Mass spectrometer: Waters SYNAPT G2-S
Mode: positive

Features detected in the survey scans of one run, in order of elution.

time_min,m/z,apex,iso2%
2.24,188.092,9.0e2,-
2.24,365.101,8.8e2,-
2.24,399.126,8.1e2,-
2.24,128.070,7.7e2,-
2.24,239.106,7.3e2,-
2.24,328.212,7.0e2,-
2.24,463.097,6.6e2,-
2.24,223.096,6.4e2,-
2.24,188.126,6.1e2,-
2.24,130.050,6.0e2,-
2.24,245.114,6.0e2,-
2.24,303.134,5.4e2,-
2.24,230.102,5.2e2,-
2.24,147.119,5.2e2,-
2.24,219.112,5.2e2,-
2.25,419.133,2.2e3,-
2.25,283.128,2.0e3,-
2.25,122.024,1.9e3,-
2.25,209.093,1.8e3,-
2.25,378.148,1.7e3,-
2.25,215.103,1.7e3,-
2.25,298.115,1.5e3,-
2.25,298.201,1.5e3,-
2.25,267.101,1.3e3,-
2.25,105.070,1.2e3,-
2.25,174.091,1.2e3,-
2.25,110.035,1.1e3,-
2.25,145.048,9.8e2,-
2.25,141.065,9.7e2,-
2.25,197.092,9.4e2,-
2.25,138.091,8.9e2,-
2.25,253.154,8.8e2,-
2.25,137.060,8.7e2,-
2.25,255.102,7.5e2,-
2.25,194.117,7.3e2,-
2.25,162.091,7.2e2,-
2.25,173.043,7.1e2,-
2.25,218.117,6.3e2,-
2.25,164.071,6.2e2,-
2.25,272.112,6.1e2,-
2.25,170.060,5.9e2,-
2.25,281.052,5.7e2,-
2.25,191.125,5.6e2,-
2.25,265.155,5.2e2,-
2.25,170.154,5.1e2,-
2.27,181.061,1.7e3,-
2.27,486.502,1.6e3,-
2.27,133.065,1.5e3,-
2.27,187.180,1.5e3,-
2.27,224.128,1.4e3,-
2.27,350.123,1.3e3,-
2.27,147.044,1.0e3,-
2.27,149.096,9.8e2,-
2.27,187.108,9.0e2,-
2.27,269.113,7.5e2,-
2.27,190.086,7.3e2,-
2.27,319.125,7.3e2,-
2.27,285.112,7.1e2,-
2.27,113.054,7.1e2,-
2.27,235.133,7.0e2,-
2.27,163.087,6.5e2,-
2.27,136.039,6.3e2,-
2.27,221.081,6.2e2,-
2.27,230.079,6.2e2,-
2.27,161.071,6.1e2,-
2.27,284.112,5.9e2,-
2.27,178.122,5.3e2,-
2.27,134.027,5.1e2,-
2.27,226.107,5.0e2,-
2.29,123.044,2.5e3,-
2.29,232.154,2.1e3,-
2.29,191.081,1.5e3,-
2.29,259.103,9.8e2,-
2.29,238.093,9.1e2,-
2.29,121.040,7.9e2,-
2.29,127.061,6.5e2,-
2.29,222.086,6.4e2,-
2.29,115.075,5.7e2,-
2.29,109.101,5.3e2,-
2.29,176.071,5.1e2,-
2.31,686.200,2.3e3,-
2.31,308.104,2.1e3,-
2.31,107.049,1.5e3,-
2.31,487.062,1.3e3,-
2.31,120.045,1.2e3,-
2.31,339.122,8.8e2,-
2.31,368.167,7.8e2,-
2.31,140.053,6.8e2,-
2.31,146.060,6.1e2,-
2.32,301.139,2.6e3,-
2.32,226.038,2.1e3,-
2.32,135.055,1.9e3,-
2.32,834.238,1.6e3,-
2.32,761.219,1.3e3,-
2.32,181.087,1.3e3,-
2.32,237.148,1.1e3,-
2.32,174.055,8.9e2,-
2.32,258.098,7.5e2,-
2.32,223.144,6.9e2,-
2.32,110.060,5.7e2,-
2.32,229.155,5.1e2,-
2.34,832.239,2.5e3,-
2.34,471.088,1.4e3,-
2.34,198.043,1.1e3,-
2.34,204.068,1.0e3,-
2.34,112.076,8.2e2,-
2.34,287.145,7.3e2,-
2.34,355.049,6.0e2,-
2.34,231.112,5.3e2,-
2.34,197.007,5.3e2,-
2.36,218.139,1.6e3,-
2.36,239.105,8.8e2,-
2.36,281.150,8.4e2,-
2.36,208.063,7.7e2,-
2.36,195.076,6.3e2,-
2.37,181.033,7.8e2,-
2.39,154.086,1.3e3,-
2.39,205.097,9.7e2,-
2.39,114.102,8.3e2,-
2.39,836.234,5.2e2,-
2.41,685.202,2.9e3,-
2.41,206.081,2.1e3,-
2.41,314.091,1.6e3,-
2.41,394.149,1.1e3,-
2.41,219.116,9.7e2,-
2.41,160.043,9.1e2,-
2.41,720.720,6.1e2,-
2.41,275.076,5.2e2,-
2.41,246.170,5.1e2,-
2.43,186.058,8.7e2,-
2.43,147.092,8.5e2,-
2.43,300.143,7.8e2,-
2.43,190.107,6.6e2,-
2.43,133.032,5.8e2,-
2.43,641.693,5.7e2,-
2.45,137.071,1.8e3,-
2.45,282.133,1.8e3,-
2.45,364.125,7.9e2,-
2.45,190.143,6.2e2,-
2.45,146.081,5.8e2,-
2.45,208.133,5.2e2,-
2.47,160.076,2.8e3,-
2.47,791.225,1.7e3,-
2.47,210.149,8.9e2,-
2.47,155.118,7.2e2,-
2.47,424.196,6.1e2,-
2.47,791.726,6.1e2,-
2.49,799.737,1.7e3,-
2.49,720.715,1.2e3,-
2.51,633.181,2.9e3,-
2.51,186.076,1.4e3,-
2.51,476.141,5.3e2,-
2.52,712.201,8.4e2,-
2.52,299.160,6.7e2,-
2.52,231.138,6.2e2,-
2.52,257.031,5.5e2,-
2.52,634.178,5.3e2,-
2.54,275.078,8.1e2,-
2.54,267.134,5.1e2,-
2.56,255.065,9.9e2,-
2.57,179.034,7.0e2,-
2.57,111.092,5.7e2,-
2.59,113.023,1.6e3,-
2.59,450.110,1.3e3,-
2.59,125.071,9.3e2,-
2.61,239.139,1.5e3,-
2.61,154.097,7.9e2,-
2.61,182.117,6.4e2,-
2.61,168.032,5.6e2,-
2.63,167.074,1.1e3,-
2.63,240.101,6.6e2,-
2.63,197.128,6.3e2,-
2.64,230.138,1.2e3,-
2.64,156.088,5.5e2,-
2.66,832.239,2.3e3,-
2.66,151.087,2.2e3,-
2.66,835.240,1.2e3,-
2.66,149.108,1.2e3,-
2.66,173.108,8.1e2,-
2.66,244.155,5.8e2,-
2.66,164.056,5.5e2,-
2.68,251.139,1.6e3,-
2.68,134.096,1.6e3,-
2.68,172.097,1.4e3,-
2.68,148.112,1.1e3,-
2.68,207.113,1.1e3,-
2.68,173.165,8.7e2,-
2.68,140.107,7.3e2,-
2.68,307.121,5.8e2,-
2.68,161.107,5.3e2,-
2.69,237.123,2.7e3,-
2.69,191.119,1.7e3,22
2.69,178.089,1.2e3,-
2.69,808.752,1.1e3,-
2.69,163.111,7.0e2,-
2.69,179.070,6.3e2,-
2.69,238.144,5.7e2,-
2.69,111.080,5.3e2,-
2.69,127.123,5.1e2,-
2.69,156.065,5.1e2,-
